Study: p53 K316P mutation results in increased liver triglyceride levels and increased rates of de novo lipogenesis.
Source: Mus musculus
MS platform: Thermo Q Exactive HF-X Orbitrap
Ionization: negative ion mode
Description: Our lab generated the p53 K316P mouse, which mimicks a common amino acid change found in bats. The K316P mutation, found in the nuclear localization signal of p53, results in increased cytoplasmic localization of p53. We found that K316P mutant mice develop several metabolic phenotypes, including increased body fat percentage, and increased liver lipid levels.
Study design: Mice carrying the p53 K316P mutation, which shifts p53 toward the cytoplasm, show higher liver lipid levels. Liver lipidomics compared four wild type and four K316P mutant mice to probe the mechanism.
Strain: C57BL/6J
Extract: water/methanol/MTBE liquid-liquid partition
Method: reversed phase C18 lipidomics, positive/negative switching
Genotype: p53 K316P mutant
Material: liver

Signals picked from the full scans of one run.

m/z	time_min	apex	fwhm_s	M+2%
808.5861	11.44	6.3e5	8	-
866.6298	11.44	4.5e5	5	-
828.5290	11.44	3.5e5	12	-
906.5461	11.44	3.4e5	11	-
1574.1492	11.44	3.0e5	4	-
850.6343	11.44	2.7e5	13	-
855.5500	11.44	2.3e5	9	-
1216.8313	11.44	1.7e5	22	-
432.9924	11.44	1.2e5	8	-
447.0074	11.44	1.2e5	9	-
626.5492	11.46	1.0e6	8	-
677.5463	11.46	9.4e5	8	-
786.6036	11.46	8.7e5	7	-
820.6141	11.46	7.0e5	5	-
737.5967	11.46	6.2e5	16	-
1569.2345	11.46	4.5e5	8	-
914.5522	11.46	4.1e5	7	-
1323.3279	11.46	3.2e5	5	-
223.0284	11.46	3.2e5	4	-
760.5880	11.46	2.9e5	5	-
896.6394	11.46	2.6e5	16	-
709.5625	11.46	2.2e5	19	-
1572.1278	11.46	2.0e5	9	-
296.9971	11.46	1.7e5	15	-
672.4711	11.46	1.3e5	23	-
745.6238	11.49	8.3e5	7	-
797.6556	11.49	6.0e5	8	-
1577.2404	11.49	5.9e5	5	68
894.6626	11.49	4.1e5	7	-
979.6347	11.49	3.4e5	7	-
863.6137	11.49	1.9e5	10	-
322.9933	11.49	1.8e5	12	-
437.0235	11.49	1.4e5	16	-
695.4660	11.49	1.3e5	10	-
347.0131	11.49	1.2e5	12	-
428.9983	11.49	1.1e5	20	-
1642.3195	11.51	1.9e5	7	-
1603.2496	11.51	1.8e5	7	-
377.0045	11.51	1.4e5	23	-
248.9959	11.51	1.4e5	22	-
1173.8012	11.53	6.7e5	7	31
934.6561	11.53	6.4e5	7	-
872.5821	11.53	5.2e5	10	-
835.6365	11.53	3.6e5	11	-
844.0689	11.53	2.9e5	20	-
842.6727	11.53	2.0e5	8	-
1801.1199	11.53	1.8e5	19	-
723.5800	11.53	1.8e5	16	-
901.6156	11.53	1.7e5	8	-
604.5683	11.53	1.6e5	8	-
650.5743	11.53	1.4e5	10	-
282.9816	11.53	1.4e5	16	-
394.9953	11.53	1.2e5	14	-
856.5139	11.53	1.1e5	12	-
417.0166	11.53	9.6e4	18	-
808.6254	11.55	7.9e5	7	-
807.6179	11.55	6.5e5	7	-
953.6199	11.55	5.4e5	7	-
820.5897	11.55	4.7e5	5	-
872.6401	11.55	3.9e5	14	-
1616.3089	11.55	3.1e5	5	-
1161.7360	11.55	2.7e5	11	-
1619.8835	11.55	2.3e5	5	-
454.0365	11.55	1.9e5	15	-
1580.2529	11.55	1.8e5	11	-
842.5936	11.55	1.7e5	18	-
742.5765	11.55	1.6e5	7	-
1037.7949	11.55	1.6e5	5	-
495.0078	11.55	1.3e5	14	-
662.6113	11.55	1.3e5	14	-
249.9782	11.55	1.2e5	16	-
889.5725	11.55	9.9e4	7	-
403.0009	11.55	9.8e4	8	-
437.0037	11.55	9.6e4	10	-
324.9911	11.55	9.4e4	13	-
513.0171	11.55	8.4e4	11	-
712.5673	11.58	4.6e5	7	-
862.6076	11.58	4.4e5	15	-
624.5585	11.58	4.1e5	5	-
1132.7731	11.58	3.8e5	4	-
1193.7915	11.58	3.6e5	5	-
1178.7829	11.58	3.1e5	8	-
666.6061	11.58	3.1e5	8	-
676.5904	11.58	2.6e5	5	-
784.5878	11.58	2.6e5	12	-
614.5295	11.58	2.2e5	5	-
1213.7681	11.58	2.2e5	12	-
629.0396	11.58	1.9e5	34	-
351.0072	11.58	1.3e5	14	-
326.9885	11.58	1.1e5	14	-
383.0143	11.58	9.9e4	12	-
872.6838	11.60	7.2e5	5	-
890.6405	11.60	4.7e5	5	-
870.6578	11.60	4.4e5	10	-
726.5620	11.60	3.2e5	7	-
727.5661	11.60	2.5e5	7	-
1331.8202	11.60	2.1e5	5	-
816.5783	11.60	1.9e5	26	-
1209.7333	11.60	1.8e5	12	-
529.0112	11.60	1.0e5	7	-
487.0020	11.60	1.0e5	8	-
427.0018	11.60	1.0e5	11	-
470.9884	11.60	9.7e4	11	-
415.0201	11.60	8.9e4	19	-
372.9911	11.60	8.3e4	11	-
758.5727	11.62	7.2e5	10	-
862.6577	11.62	6.2e5	5	43
808.5843	11.62	3.6e5	5	-
833.6217	11.62	2.0e5	7	-
1551.2222	11.62	1.8e5	7	-
782.4990	11.62	1.2e5	7	-
385.0104	11.62	1.2e5	8	-
387.0261	11.62	1.0e5	12	-
231.9316	11.62	9.3e4	12	-
331.0006	11.62	9.1e4	15	-
339.0071	11.62	8.5e4	10	-
334.9948	11.62	8.2e4	11	-
840.6596	11.65	5.9e5	7	-
847.6610	11.65	5.0e5	7	-
794.6537	11.65	4.5e5	7	-
830.6339	11.65	3.6e5	5	-
1106.7591	11.65	3.4e5	5	-
337.2060	11.65	3.0e5	18	-
787.6373	11.65	2.8e5	8	-
837.5417	11.65	2.6e5	8	-
341.1093	11.65	2.2e5	32	-
891.5934	11.65	1.9e5	7	-
310.1781	11.65	1.5e5	8	-
279.1640	11.65	1.4e5	8	-
702.5821	11.65	1.2e5	5	-
537.0172	11.65	1.2e5	7	-
716.5971	11.65	1.1e5	5	-
457.0108	11.65	9.5e4	14	-
316.9844	11.65	9.4e4	5	-
836.6365	11.67	9.3e5	10	42
936.6729	11.67	8.4e5	7	-
353.2008	11.67	6.3e5	18	-
527.4477	11.67	6.2e5	7	-
796.5492	11.67	5.5e5	7	-
266.1516	11.67	4.2e5	30	-
397.2269	11.67	4.0e5	22	-
321.2108	11.67	2.6e5	35	-
294.1829	11.67	2.5e5	18	-
381.2323	11.67	2.3e5	12	-
312.1724	11.67	2.3e5	16	-
441.2532	11.67	2.2e5	28	-
297.1533	11.67	2.2e5	22	-
802.6699	11.67	2.1e5	7	-
1214.7716	11.67	1.9e5	7	-
421.2272	11.67	1.7e5	10	-
267.1440	11.67	1.7e5	18	-
373.0105	11.67	1.5e5	22	-
415.0020	11.67	1.1e5	7	-
519.0272	11.67	1.1e5	5	-
529.3061	11.67	1.0e5	8	-
447.0076	11.67	9.5e4	5	-
323.0134	11.67	8.4e4	15	-
702.5464	11.69	7.9e5	5	-
1496.9210	11.69	3.5e5	5	-
827.6384	11.69	1.8e5	5	-
902.5142	11.69	1.2e5	10	-
399.0069	11.69	1.1e5	16	-
846.6056	11.71	4.8e5	7	-
675.4984	11.71	3.7e5	27	-
429.0168	11.71	1.2e5	8	-
283.2647	11.71	1.0e5	5	-
314.9879	11.71	9.1e4	5	-
848.5766	11.74	3.3e5	19	-
1077.8252	11.78	6.9e5	5	-
677.9817	11.78	5.5e5	13	-
302.2048	11.78	3.1e5	4	-
913.6756	11.80	6.0e5	5	-
863.5233	11.80	4.6e5	27	-
1024.7373	11.83	7.9e5	8	-
826.6349	11.83	7.8e5	11	-
883.6895	11.83	6.1e5	5	-
1635.3119	11.85	1.0e6	8	-
976.5846	11.85	9.7e5	8	-
726.5827	11.85	8.2e5	7	-
1702.2897	11.85	5.8e5	7	-
875.6842	11.87	8.9e5	7	-
1543.2532	11.87	7.7e5	11	-
1754.2984	11.89	7.8e5	12	-
769.6257	11.91	1.0e6	7	-
967.6354	11.91	9.0e5	9	-
840.5735	11.91	8.7e5	4	-
628.5458	11.91	7.4e5	5	-
732.5775	11.91	5.8e5	5	-
1561.2549	11.91	4.9e5	7	-
1051.8121	11.91	4.9e5	8	-
1200.8346	11.91	4.8e5	148	-
863.5408	11.91	4.8e5	16	-
806.6095	11.94	9.9e5	12	-
1641.3393	11.94	9.5e5	7	72
746.5721	11.94	6.6e5	5	-
781.5970	11.94	3.5e5	5	-
768.5511	11.94	3.4e5	7	-
804.5765	11.94	3.0e5	26	-
814.6796	11.96	8.0e5	4	-
673.4820	11.96	3.0e5	15	-
441.2534	11.96	2.2e5	22	-
1163.7536	11.96	1.9e5	8	-
204.9891	11.96	1.8e5	25	-
581.5272	11.98	1.8e5	23	-
473.0042	11.98	1.7e5	25	-
235.9262	11.98	1.0e5	8	-
927.5779	12.00	6.5e5	5	-
1615.3233	12.00	6.1e5	5	-
834.5299	12.00	5.1e5	79	-
1048.8089	12.00	4.6e5	5	-
353.2008	12.00	3.6e5	25	-
337.2059	12.00	2.0e5	22	-
469.0105	12.00	1.2e5	16	-
861.7000	12.03	8.3e5	5	-
927.6768	12.03	5.2e5	8	-
807.6118	12.03	4.3e5	11	-
1633.3372	12.03	3.2e5	11	-
743.5442	12.03	2.3e5	23	-
415.0009	12.03	1.4e5	19	-
432.9918	12.03	1.4e5	22	-
455.0137	12.03	1.4e5	7	-
307.0002	12.03	1.3e5	18	-
264.9909	12.03	1.2e5	5	-
338.9880	12.03	1.1e5	22	-
280.9847	12.03	9.3e4	8	-
700.6030	12.05	3.8e5	8	-
397.2270	12.05	2.6e5	25	-
358.9947	12.05	1.6e5	23	-
790.5415	12.07	4.3e5	53	-
902.6670	12.07	3.0e5	5	-
433.0109	12.07	1.1e5	15	-
591.5843	12.09	7.5e5	5	-
627.5608	12.09	7.2e5	5	-
640.5903	12.09	4.9e5	5	-
692.6211	12.09	4.4e5	7	-
594.5840	12.09	2.8e5	7	-
341.1092	12.09	1.7e5	22	-
498.0429	12.09	1.3e5	20	-
445.0106	12.09	1.2e5	18	-
461.0045	12.09	1.0e5	19	-
684.6161	12.12	9.1e5	7	-
710.6321	12.12	8.4e5	9	20
1175.8163	12.12	7.1e5	5	-
832.6215	12.12	4.6e5	8	-
1634.3452	12.12	4.1e5	7	-
670.5757	12.12	2.9e5	11	-
580.0495	12.12	2.9e5	25	-
682.0424	12.12	2.9e5	23	-
897.6875	12.12	2.4e5	8	-
746.5938	12.12	2.4e5	10	-
730.6133	12.12	2.0e5	11	-
676.5012	12.12	2.0e5	18	-
740.6401	12.12	1.8e5	7	-
435.0238	12.12	1.7e5	16	-
380.9973	12.12	1.6e5	18	-
714.5826	12.12	1.5e5	8	-
257.0044	12.12	1.5e5	18	-
479.0138	12.12	1.0e5	15	-
1782.3295	12.14	8.2e5	5	71
694.6367	12.14	7.7e5	8	-
820.6460	12.14	6.6e5	7	-
903.6357	12.14	6.0e5	10	34
1636.3254	12.14	5.9e5	5	82
1065.8261	12.14	5.4e5	11	-
1049.6394	12.14	5.0e5	8	-
990.5998	12.14	4.9e5	10	-
1632.3368	12.14	4.3e5	7	-
787.6072	12.14	4.0e5	5	-
889.7031	12.14	3.9e5	7	-
1704.3101	12.14	3.8e5	5	-
1850.3152	12.14	3.3e5	5	-
929.6398	12.14	3.1e5	5	-
898.6927	12.14	3.1e5	5	-
218.7159	12.14	2.5e5	18	-
1111.8502	12.14	1.8e5	5	-
537.0173	12.14	1.4e5	19	-
464.9982	12.14	1.4e5	19	-
399.0071	12.14	1.2e5	18	-
392.9980	12.14	1.2e5	14	-
249.9783	12.14	1.0e5	11	-
765.6262	12.16	4.6e5	7	-
1026.7541	12.16	4.0e5	5	-
930.6493	12.16	3.3e5	7	-
256.0252	12.16	2.8e5	22	-
1117.6260	12.16	2.3e5	11	-
304.9838	12.16	1.8e5	22	-
363.0071	12.16	1.8e5	18	-
501.0170	12.16	1.7e5	12	-
248.9958	12.16	1.5e5	12	-
440.9996	12.16	1.5e5	20	-
308.9978	12.16	1.3e5	14	-
394.9951	12.16	1.3e5	18	-
507.0076	12.16	1.1e5	19	-
326.9880	12.16	9.7e4	11	-
642.5612	12.18	1.0e6	5	-
668.5769	12.18	8.2e5	11	-
669.5801	12.18	5.7e5	11	-
807.6125	12.18	3.4e5	5	-
1180.7974	12.18	3.0e5	5	-
971.6232	12.18	2.5e5	11	-
827.5652	12.18	2.3e5	20	-
740.5219	12.18	1.5e5	10	-
455.0137	12.18	1.2e5	10	-
636.5949	12.21	2.5e5	8	-
738.5095	12.21	2.4e5	25	-
695.5972	12.21	1.5e5	12	-
320.9973	12.21	1.1e5	8	-
282.9814	12.21	9.1e4	8	-
310.9935	12.21	7.8e4	8	-
650.0518	12.23	2.1e5	25	-
669.6243	12.23	1.6e5	5	-
851.5655	12.23	1.3e5	8	-
298.9936	12.23	1.3e5	7	-
267.1441	12.23	7.5e4	7	-
888.6718	12.25	8.6e5	8	-
634.6160	12.25	4.0e5	6	-
1007.7346	12.25	3.2e5	5	-
784.6243	12.25	3.0e5	11	-
730.5776	12.25	2.9e5	5	-
782.6097	12.25	2.6e5	15	-
1801.1220	12.25	2.5e5	18	-
1216.8298	12.25	1.8e5	15	-
845.0739	12.25	1.3e5	10	-
826.5984	12.27	5.4e5	7	-
808.6256	12.27	5.0e5	8	-
863.5148	12.27	3.2e5	10	-
381.2325	12.27	1.6e5	11	-
318.9823	12.27	1.2e5	7	-
418.9945	12.27	1.1e5	8	-
413.0041	12.27	1.1e5	8	-
379.0013	12.27	1.1e5	10	-
714.5101	12.27	1.0e5	8	-
442.0194	12.27	1.0e5	5	-
532.2141	12.27	9.0e4	10	-
661.5192	12.27	8.8e4	5	-
485.2794	12.27	8.6e4	8	-
764.5230	12.30	2.2e5	26	-
242.1762	12.30	1.7e5	22	-
294.1829	12.30	1.5e5	18	-
423.0074	12.30	1.2e5	20	-
451.0012	12.30	1.1e5	10	-
861.6014	12.30	1.0e5	7	-
401.0043	12.30	9.5e4	7	-
425.0045	12.30	8.6e4	7	-
825.6866	12.32	8.6e5	6	-
848.6952	12.32	7.7e5	6	-
886.7092	12.32	6.6e5	7	-
732.5927	12.32	6.4e5	6	-
972.7373	12.32	5.1e5	4	-
1465.9719	12.32	4.6e5	37	-
1463.9597	12.32	4.2e5	12	-
891.7188	12.34	3.9e5	7	-
791.5393	12.37	9.7e5	7	-
616.6039	12.37	8.3e5	8	-
868.6213	12.37	7.8e5	9	-
917.6511	12.37	6.6e5	13	-
709.6120	12.37	6.4e5	11	-
285.0161	12.37	5.5e5	9	-
801.6244	12.39	1.0e6	8	-
903.7173	12.39	8.9e5	7	-
652.6257	12.39	8.5e5	7	-
1079.8416	12.39	8.0e5	9	-
1004.6161	12.39	7.4e5	7	-
698.6305	12.39	6.3e5	9	-
1733.3461	12.39	6.0e5	7	-
944.6639	12.39	5.5e5	11	-
303.0268	12.39	4.0e5	12	-
1565.9616	12.39	3.8e5	42	-
1759.3506	12.41	7.2e5	5	-
943.6532	12.41	5.7e5	7	-
1201.8359	12.41	4.8e5	15	-
919.6503	12.41	4.3e5	9	-
216.9891	12.41	2.4e5	19	-
842.6079	12.43	9.8e5	5	-
1800.1200	12.43	5.2e5	11	-
854.5940	12.43	4.0e5	48	-
918.6547	12.43	3.3e5	12	-
454.0362	12.43	2.0e5	15	-
765.5229	12.46	7.8e5	5	-
1063.6539	12.46	5.2e5	15	-
473.2829	12.48	1.9e5	19	-
1671.3825	12.50	4.5e5	5	-
772.6444	12.50	3.8e5	8	-
683.6381	12.50	3.7e5	10	-
673.4825	12.50	2.0e5	26	-
788.5469	12.50	1.7e5	7	-
671.4666	12.50	1.5e5	33	-
298.9935	12.50	1.2e5	41	-
417.0166	12.50	1.2e5	25	-
900.7121	12.52	5.6e5	5	-
826.6342	12.52	5.0e5	7	-
955.6075	12.52	3.9e5	5	-
832.6640	12.52	2.9e5	12	-
1622.3813	12.52	2.6e5	5	-
763.5131	12.52	2.1e5	42	-
505.0111	12.52	1.3e5	22	-
483.0079	12.52	1.3e5	22	-
282.9815	12.52	1.2e5	15	-
649.6348	12.55	9.7e5	8	-
223.0282	12.55	2.4e5	4	-
